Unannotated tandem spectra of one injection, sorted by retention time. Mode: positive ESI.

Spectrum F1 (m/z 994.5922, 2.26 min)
464.3139 (100), 580.3782 (17), 446.3073 (10), 292.2982 (7), 530.3569 (6), 531.3580 (6), 310.3073 (6), 486.3031 (4), 531.2811 (4), 397.1957 (2), 462.8246 (2), 464.4245 (1), 119.0855 (1), 530.2874 (1), 465.1517 (1)

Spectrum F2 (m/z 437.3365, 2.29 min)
377.1964 (100), 59.0625 (35), 295.1932 (33), 355.2147 (19), 339.2899 (16), 265.2555 (13), 377.0721 (9), 437.3376 (8), 420.2944 (8), 256.9698 (8), 357.2928 (7), 402.2924 (7), 313.2039 (6), 395.2021 (4), 384.2747 (4), 247.2445 (3), 395.2161 (3), 395.2512 (3)

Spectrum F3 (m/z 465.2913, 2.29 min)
293.3038 (100), 447.3063 (65), 311.3142 (64), 292.2998 (20), 391.2811 (16), 310.3091 (13), 155.0101 (4), 173.0209 (3), 390.2775 (3), 422.2787 (2), 198.0535 (2), 98.9857 (1), 142.0271 (1), 84.0831 (1), 95.0862 (1)

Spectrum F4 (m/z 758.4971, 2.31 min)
502.2600 (100), 758.4942 (71), 441.2073 (61), 459.2162 (10), 429.0933 (4), 464.3149 (4), 464.2945 (3), 281.0503 (3), 486.2916 (3), 503.1165 (2), 332.1212 (2), 487.2942 (1), 449.2094 (1), 439.7860 (1), 443.2454 (1)

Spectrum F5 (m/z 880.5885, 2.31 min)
531.2724 (100), 548.3022 (49), 350.3279 (11), 397.2035 (8), 880.6009 (7), 333.2964 (7), 119.0865 (5), 502.2604 (4), 151.0946 (4), 464.3186 (4), 820.5456 (3), 411.1779 (3), 253.1648 (3), 307.1212 (2), 734.4122 (2), 441.2019 (2), 529.5721 (2), 263.1229 (2)

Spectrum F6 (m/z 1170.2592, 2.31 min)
464.3088 (100), 486.2910 (97), 1170.2581 (41), 927.6193 (34), 949.5943 (29), 949.6223 (28), 927.5878 (21), 443.2490 (18), 465.3096 (14), 949.5627 (9), 292.2891 (6), 292.3096 (2)

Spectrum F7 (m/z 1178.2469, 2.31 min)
1178.2546 (100), 464.3150 (60), 965.5652 (45), 502.2953 (9), 502.2695 (5), 922.5199 (5), 904.5062 (5), 861.4559 (4), 446.3156 (4), 465.3141 (3), 905.4891 (3), 464.3399 (2), 712.5703 (1), 487.3114 (1), 310.3139 (1)

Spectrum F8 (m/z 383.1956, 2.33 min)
383.1999 (100), 119.0857 (24), 301.2061 (5), 211.0479 (4), 323.1805 (4), 283.1479 (3), 147.0808 (3), 83.0508 (3), 147.1211 (3), 301.2218 (2), 215.0844 (2), 159.0186 (2), 267.1175 (1), 323.2717 (1), 327.1292 (1), 117.0727 (1), 297.1216 (1), 143.0952 (1)

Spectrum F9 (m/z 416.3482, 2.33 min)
416.3487 (100), 296.1989 (98), 59.0629 (45), 295.1956 (30), 356.2175 (26), 399.2438 (13), 314.2090 (10), 399.1934 (10), 283.2635 (9), 100.1121 (6), 343.1308 (6), 399.2603 (4), 303.0907 (4), 381.3186 (3), 355.2339 (3), 299.1653 (3), 119.0842 (3), 227.0472 (3)

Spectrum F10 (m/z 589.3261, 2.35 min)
589.3276 (100), 59.0632 (13), 459.3031 (4), 571.3567 (2), 311.2496 (1), 587.4339 (1), 395.0691 (1), 195.0360 (1), 395.2326 (1), 531.2639 (1), 395.2790 (1)

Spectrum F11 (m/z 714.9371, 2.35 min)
464.3154 (100), 714.9373 (31), 459.2314 (27), 459.2095 (24), 441.2141 (21), 564.2145 (11), 415.2166 (9), 310.3140 (8), 616.4279 (8), 464.3393 (5), 446.3199 (3), 195.0300 (2)

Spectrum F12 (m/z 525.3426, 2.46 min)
184.0737 (100), 507.3632 (49), 185.0766 (28), 104.1078 (21), 342.3082 (7), 105.1110 (6), 124.9998 (6), 523.6952 (5), 86.0971 (4), 448.2896 (3), 258.1106 (3), 166.0617 (2), 341.3069 (2)

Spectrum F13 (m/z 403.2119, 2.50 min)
403.2101 (100), 321.2097 (23), 343.1973 (17), 345.1947 (11), 149.0209 (6), 217.0211 (3), 195.0349 (2), 121.9688 (1), 283.2577 (1), 276.2117 (1)

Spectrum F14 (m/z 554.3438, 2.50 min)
554.3381 (100), 369.3385 (78), 371.1009 (45), 355.0708 (22), 281.0532 (19), 449.3016 (17), 496.3460 (11), 536.3453 (9), 266.9947 (9), 155.0096 (7), 536.3200 (6), 207.0307 (6), 223.0667 (5), 382.3202 (5), 537.4335 (5), 106.0518 (5), 511.2711 (5), 496.3282 (4)

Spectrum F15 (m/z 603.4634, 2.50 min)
321.2102 (100), 603.4615 (59), 339.2214 (10)

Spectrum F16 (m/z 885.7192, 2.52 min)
603.4641 (100), 321.2104 (50), 885.7213 (20), 339.2230 (5), 825.5074 (2), 546.3575 (2), 603.3230 (1)

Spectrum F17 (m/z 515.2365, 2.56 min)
515.2388 (100), 232.9836 (26), 385.2905 (15), 497.3384 (8), 395.1196 (6), 148.8893 (6), 146.8738 (4), 308.2527 (4), 308.2679 (3), 250.9948 (3), 217.0182 (3), 321.2197 (2), 321.2268 (2), 266.2532 (2), 149.0711 (2), 497.3531 (1), 232.2489 (1), 319.1900 (1)

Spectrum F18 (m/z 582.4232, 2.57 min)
524.3701 (100), 184.0743 (12), 582.4251 (11), 506.3591 (7), 104.1080 (2), 300.2894 (2)

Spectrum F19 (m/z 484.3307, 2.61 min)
484.3288 (100), 343.3113 (41), 466.3178 (20), 341.3054 (11), 342.3080 (10), 423.2769 (4), 312.3148 (4), 364.2651 (2), 343.8253 (2), 424.2777 (2), 311.3148 (2), 475.8461 (2), 464.8183 (2), 123.1197 (1), 305.2307 (1), 464.2964 (1), 321.2145 (1), 426.3571 (1)

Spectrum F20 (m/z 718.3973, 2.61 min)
524.3703 (100), 659.2816 (18), 718.3928 (17), 660.2870 (11), 184.0728 (10), 506.3542 (4), 603.5322 (3), 104.1078 (2), 658.2671 (1)

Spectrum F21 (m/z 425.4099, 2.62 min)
100.1132 (100), 326.3090 (73), 425.4104 (41), 83.0883 (8), 305.2320 (7), 62.0612 (5), 325.2726 (5), 323.2437 (4), 309.2870 (4), 59.0619 (4), 408.3438 (4), 133.0911 (3), 325.3011 (3), 365.2551 (2), 89.0611 (2), 347.2463 (2), 62.0674 (2), 149.1513 (1)

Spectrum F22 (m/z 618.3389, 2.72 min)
618.3472 (100), 531.2741 (58), 337.2937 (19), 397.2104 (11), 531.2579 (10), 341.3093 (7), 88.0753 (7), 477.3893 (6), 119.0824 (6), 229.1424 (6), 195.0385 (5), 307.1198 (5), 600.4149 (5), 411.1929 (4), 263.1324 (3), 453.2910 (2), 119.0952 (1)

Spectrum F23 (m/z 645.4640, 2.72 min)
645.4681 (100), 636.9582 (16), 451.3305 (10), 315.2329 (6), 89.0588 (5), 610.4438 (5), 177.1129 (5), 133.0857 (4), 585.2488 (3), 221.1369 (3), 71.0891 (3), 253.0856 (3), 547.3515 (2), 636.9390 (2), 637.3198 (2), 353.2653 (2), 451.3565 (2), 175.0958 (2)

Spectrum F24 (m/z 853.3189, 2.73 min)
853.3167 (100), 659.2868 (79), 217.0189 (35), 688.3939 (2), 813.9274 (1)

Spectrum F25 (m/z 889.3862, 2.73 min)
253.0894 (100), 889.3878 (31), 195.0355 (28), 695.3445 (19), 59.0625 (10), 695.3692 (9), 499.1858 (2), 831.3150 (2), 559.2941 (1)

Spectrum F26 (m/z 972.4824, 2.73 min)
637.3046 (100), 654.3307 (25), 581.2412 (18), 972.4826 (18), 525.1824 (2), 638.2985 (1)

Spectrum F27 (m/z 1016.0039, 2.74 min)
659.2815 (100), 736.4152 (43), 354.2692 (37), 353.2621 (27), 637.3026 (21), 1016.0103 (20), 736.3912 (15), 637.3215 (14), 737.4141 (13), 508.3589 (13), 850.9086 (13), 638.3217 (11), 581.2469 (11), 738.4390 (10), 508.3374 (10), 355.2734 (9), 640.2841 (9), 684.5280 (9)

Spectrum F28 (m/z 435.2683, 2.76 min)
353.2650 (100), 375.2484 (24), 435.2734 (18), 104.9931 (11), 301.2103 (9), 417.3298 (3), 314.9892 (2), 375.2765 (1), 137.0165 (1)

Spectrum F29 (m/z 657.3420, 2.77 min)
640.3120 (100), 584.2502 (28), 657.3389 (18), 583.2477 (9), 528.1844 (7), 637.3045 (5), 638.3036 (4), 527.1864 (4), 639.3107 (3), 526.1907 (3), 582.2484 (2), 395.0883 (2), 338.0333 (2), 339.0206 (1)

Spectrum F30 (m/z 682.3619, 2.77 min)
682.3594 (100), 313.2695 (20), 637.2999 (20), 331.2851 (11), 581.2358 (11), 351.2653 (7), 350.7602 (7), 516.8980 (5), 581.2612 (5), 239.2377 (5), 350.2552 (4), 332.2856 (4), 315.2804 (4), 351.7658 (4), 350.3173 (4), 516.3924 (3), 647.4485 (3), 352.2556 (2)

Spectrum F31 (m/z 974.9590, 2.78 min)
637.3058 (100), 659.2847 (73), 581.2498 (35), 974.9452 (22), 654.3077 (20), 661.3301 (16), 660.3106 (16), 654.3438 (16), 638.3113 (16), 643.4649 (8), 640.3183 (8), 508.3419 (4)

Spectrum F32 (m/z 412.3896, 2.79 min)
353.2670 (100), 412.3906 (95), 59.0619 (54), 218.0199 (32), 217.0154 (24), 100.1117 (23), 149.0266 (14), 232.9837 (12), 395.2310 (8), 395.3995 (6), 395.2157 (4), 232.9947 (3), 100.1214 (3), 217.0289 (3), 85.1040 (3), 293.0027 (3), 150.0226 (3), 58.0794 (2)

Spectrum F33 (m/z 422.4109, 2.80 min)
422.4113 (100), 379.3662 (32), 319.2841 (28), 405.3551 (17), 70.0667 (15), 387.3212 (10), 336.3238 (8), 151.1008 (6), 365.3458 (6), 334.3215 (3), 327.0452 (3), 362.1994 (2), 195.0325 (2), 70.0773 (2), 89.0577 (2), 72.0834 (2), 71.0864 (2), 336.3433 (1)

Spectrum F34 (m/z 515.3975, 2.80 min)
515.3969 (100), 350.2573 (98), 295.1945 (37), 387.2408 (24), 231.1409 (13), 131.0013 (9), 321.2122 (8), 223.0474 (7), 455.2682 (7), 353.2626 (6), 184.9910 (5), 112.0273 (4), 455.2838 (3), 395.2410 (3), 142.9437 (2), 455.2281 (1), 97.1174 (1), 71.0863 (1)

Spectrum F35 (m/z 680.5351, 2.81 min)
332.2886 (100), 331.2851 (78), 314.2765 (77), 333.2892 (66), 349.3159 (59), 313.2748 (57), 515.3979 (54), 350.2577 (43), 348.3111 (40), 315.2809 (38), 350.3180 (34), 239.2371 (13), 240.2407 (12), 581.2435 (11), 680.5279 (10), 241.2457 (5), 525.1850 (4), 295.1953 (3)

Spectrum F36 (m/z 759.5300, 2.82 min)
429.2523 (100), 759.5291 (77), 699.5065 (37), 295.1945 (30), 369.2314 (10), 625.4694 (9), 607.4611 (8), 387.2414 (6), 313.2044 (3), 461.2752 (2), 447.2623 (1)

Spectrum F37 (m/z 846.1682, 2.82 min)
515.8951 (100), 515.3950 (90), 350.2580 (56), 350.7599 (41), 661.6121 (18), 681.0406 (16), 680.5349 (10), 722.4875 (10), 681.0209 (10), 516.3967 (7), 295.1978 (6), 784.4822 (4), 313.1973 (4), 721.4810 (3), 231.1467 (3), 454.2068 (3), 223.0551 (2), 516.2687 (2)

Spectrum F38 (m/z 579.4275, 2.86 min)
579.4266 (100), 570.9121 (21), 519.2516 (15), 133.0858 (11), 89.0610 (7), 177.1137 (6), 357.3317 (5), 476.2130 (4), 309.1920 (4), 458.1901 (3), 450.2673 (3), 577.5575 (3), 221.1376 (2), 397.2292 (2), 249.1073 (2), 458.7956 (2), 313.3056 (2), 562.3920 (2)

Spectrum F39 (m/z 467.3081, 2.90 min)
295.3193 (100), 313.3296 (48), 449.3212 (45), 294.3160 (17), 393.2953 (11), 312.3269 (8), 424.2902 (4), 155.0106 (4), 392.2939 (2), 84.0820 (1)

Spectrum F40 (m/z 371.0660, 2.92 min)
195.0354 (100), 116.9681 (52), 329.0097 (15), 59.0624 (11), 268.9434 (11), 184.8580 (9), 353.0383 (8), 134.9804 (7), 268.2618 (6), 267.0051 (5), 310.9970 (5), 118.9863 (2), 192.8994 (2), 335.2271 (2), 268.2068 (2), 88.9378 (1)

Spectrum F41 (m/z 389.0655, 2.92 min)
195.0363 (100), 116.9685 (29), 371.0534 (20), 389.0649 (6), 134.9785 (4), 152.9895 (2)

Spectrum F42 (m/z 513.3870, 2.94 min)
513.3877 (100), 504.8698 (31), 133.0855 (11), 89.0614 (7), 319.3063 (7), 177.1137 (6), 384.2329 (6), 451.2424 (5), 390.9704 (4), 321.2078 (4), 319.3254 (3), 451.2240 (3), 351.2929 (3), 496.3569 (3), 221.1337 (3), 455.2711 (2), 496.3259 (2), 392.7472 (2)

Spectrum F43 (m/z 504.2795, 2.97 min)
504.2798 (100), 443.2245 (59), 461.2491 (8), 161.9622 (5), 195.0370 (3), 469.3439 (2), 136.9264 (2), 487.3593 (2), 100.1159 (1), 370.3403 (1), 461.2241 (1), 205.1271 (1), 196.0409 (1), 313.2710 (1), 486.3535 (1), 387.1849 (1), 89.0567 (1)

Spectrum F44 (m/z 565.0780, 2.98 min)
371.0520 (100), 195.0350 (26), 505.2779 (25), 466.3274 (14), 444.2307 (13), 329.0064 (11), 565.0815 (9), 443.2271 (6), 504.2779 (6), 310.9969 (6), 268.9481 (4), 353.0474 (3), 462.2349 (3), 116.9665 (3), 294.3162 (3), 369.8682 (2), 461.2376 (2), 294.9981 (1)

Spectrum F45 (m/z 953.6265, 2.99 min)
488.3084 (100), 953.6306 (56), 445.2686 (19), 427.2593 (2)

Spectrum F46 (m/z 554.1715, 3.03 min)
371.1025 (100), 355.0697 (77), 223.0636 (28), 281.0527 (26), 266.9989 (20), 554.1755 (19), 207.0330 (13), 537.1517 (10), 297.0832 (9), 537.4389 (6), 445.1206 (4), 341.0164 (4), 519.1434 (3), 466.3250 (2), 285.0085 (2), 467.3206 (2), 73.0491 (2), 265.0205 (2)

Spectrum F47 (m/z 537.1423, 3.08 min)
477.2473 (100), 403.2133 (28), 195.0379 (9), 371.1040 (8), 476.2520 (6), 213.0053 (6), 477.1357 (5), 238.9993 (4), 281.0588 (3), 184.0769 (3), 180.9803 (3), 282.0577 (3), 379.2722 (3), 372.9489 (3), 371.0561 (3), 484.2774 (3), 240.2317 (3), 463.2391 (2)

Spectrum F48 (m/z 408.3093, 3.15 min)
250.1781 (100), 408.3078 (72), 221.1745 (68), 266.1732 (33), 362.3025 (21), 406.2920 (19), 81.0200 (12), 206.1503 (9), 178.1214 (8), 220.1683 (6), 248.1634 (6), 164.1046 (6), 192.1361 (6), 222.1841 (5), 94.0277 (5), 150.0887 (5), 136.0725 (3), 236.1621 (3)

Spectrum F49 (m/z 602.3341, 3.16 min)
408.3083 (100), 602.3422 (52), 250.1783 (46), 217.0182 (39), 221.1757 (36), 266.1736 (22), 362.3067 (19), 406.2948 (13), 542.2436 (10), 184.0734 (10), 482.2176 (10), 584.4052 (8), 220.1671 (6), 81.0199 (5), 104.1086 (3), 248.1664 (3), 192.1352 (3), 206.1563 (3)

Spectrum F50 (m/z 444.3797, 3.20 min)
444.3813 (100), 324.2308 (68), 59.0630 (60), 100.1129 (33), 323.2249 (26), 310.2118 (22), 384.2520 (19), 342.2383 (8), 309.2104 (6), 341.2360 (4), 83.0865 (3), 328.2208 (2), 402.2650 (2), 426.3441 (2), 384.2798 (2), 427.3045 (1), 311.2973 (1), 342.2580 (1)

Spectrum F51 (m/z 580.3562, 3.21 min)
195.0363 (100), 580.3601 (48), 395.3512 (25), 116.9685 (9), 562.3452 (8), 386.3802 (4), 545.3369 (4), 520.2491 (4), 321.3153 (3), 545.4179 (2), 519.9620 (2), 386.2354 (2), 539.2111 (2), 385.3726 (2), 520.3689 (1), 408.3506 (1), 475.3301 (1), 155.0211 (1)

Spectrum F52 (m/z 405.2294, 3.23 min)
405.2264 (100), 323.2272 (13), 195.0362 (11), 254.2548 (4), 388.3257 (3), 364.0135 (3), 345.2039 (3), 134.9812 (3), 59.0618 (3), 220.9249 (3), 116.9692 (3), 388.3129 (2), 362.2479 (2), 347.2221 (2), 314.2805 (2), 131.0673 (2), 313.2663 (2), 75.0435 (2)

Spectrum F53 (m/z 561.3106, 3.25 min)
217.0180 (100), 561.3079 (22), 367.2812 (8), 501.2738 (7), 420.3525 (2), 398.3368 (2), 543.3466 (1), 217.0830 (1)

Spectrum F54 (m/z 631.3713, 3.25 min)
631.3762 (100), 59.0651 (8), 519.9987 (6), 505.9852 (5), 347.2221 (4), 596.4083 (4), 536.0172 (4), 195.0371 (3), 398.1969 (3), 571.3256 (3), 414.3240 (2), 253.0853 (2), 532.2823 (1), 437.3282 (1)

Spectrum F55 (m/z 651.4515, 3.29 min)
651.4483 (100), 367.2809 (88), 463.3282 (28), 593.3888 (18), 399.2916 (9), 59.0636 (7), 575.3691 (6), 591.3464 (6), 553.3979 (6), 307.2634 (5), 457.3642 (4), 575.3936 (4), 195.0383 (4), 552.4100 (3), 553.3781 (3), 184.0753 (3), 474.1885 (3), 457.4058 (3)

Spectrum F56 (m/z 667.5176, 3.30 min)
667.5182 (100), 323.2253 (46), 607.4965 (37), 309.2104 (20), 341.2386 (6), 383.2443 (5), 327.2193 (3), 383.2699 (1), 323.1260 (1), 382.2680 (1), 665.3949 (1), 322.1954 (1), 563.2171 (1), 626.0906 (1), 365.2405 (1), 327.2425 (1), 649.5069 (1), 367.2816 (1)

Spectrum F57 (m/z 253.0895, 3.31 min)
195.0356 (100), 116.9680 (72), 59.0628 (42), 253.0898 (7), 134.9790 (6), 114.9540 (3), 88.9370 (2), 152.9887 (2), 177.0238 (1), 112.9399 (1), 118.9846 (1)

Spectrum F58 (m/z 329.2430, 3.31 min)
329.2437 (100), 312.2978 (46), 311.3142 (18), 62.0615 (12), 63.0635 (4), 294.2125 (4), 98.9879 (3), 71.0833 (3), 59.0608 (2), 100.1159 (2), 294.2476 (1)

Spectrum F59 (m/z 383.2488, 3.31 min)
323.2260 (100), 383.2461 (14), 341.2411 (12), 309.2156 (4), 324.2309 (3), 322.1871 (3), 95.0877 (2), 201.1277 (1), 217.0184 (1), 365.3205 (1), 348.1891 (1)

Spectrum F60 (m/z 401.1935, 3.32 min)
401.1941 (100), 312.2943 (15), 289.0679 (8), 341.3590 (4), 311.2949 (4), 340.3511 (3), 323.2291 (2), 301.1414 (2), 382.8730 (1), 343.0818 (1), 149.0173 (1), 341.3754 (1), 141.0514 (1), 314.9651 (1), 312.3280 (1), 311.2812 (1), 207.1524 (1), 195.0472 (1)

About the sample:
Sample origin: Mus musculus
Strain: BKS (C57BLKS/J)
Material: sciatic nerve
Method: QTOF positive mode
Time: 36 weeks of age
Genotype: wild type
Treatment: control diet
Title: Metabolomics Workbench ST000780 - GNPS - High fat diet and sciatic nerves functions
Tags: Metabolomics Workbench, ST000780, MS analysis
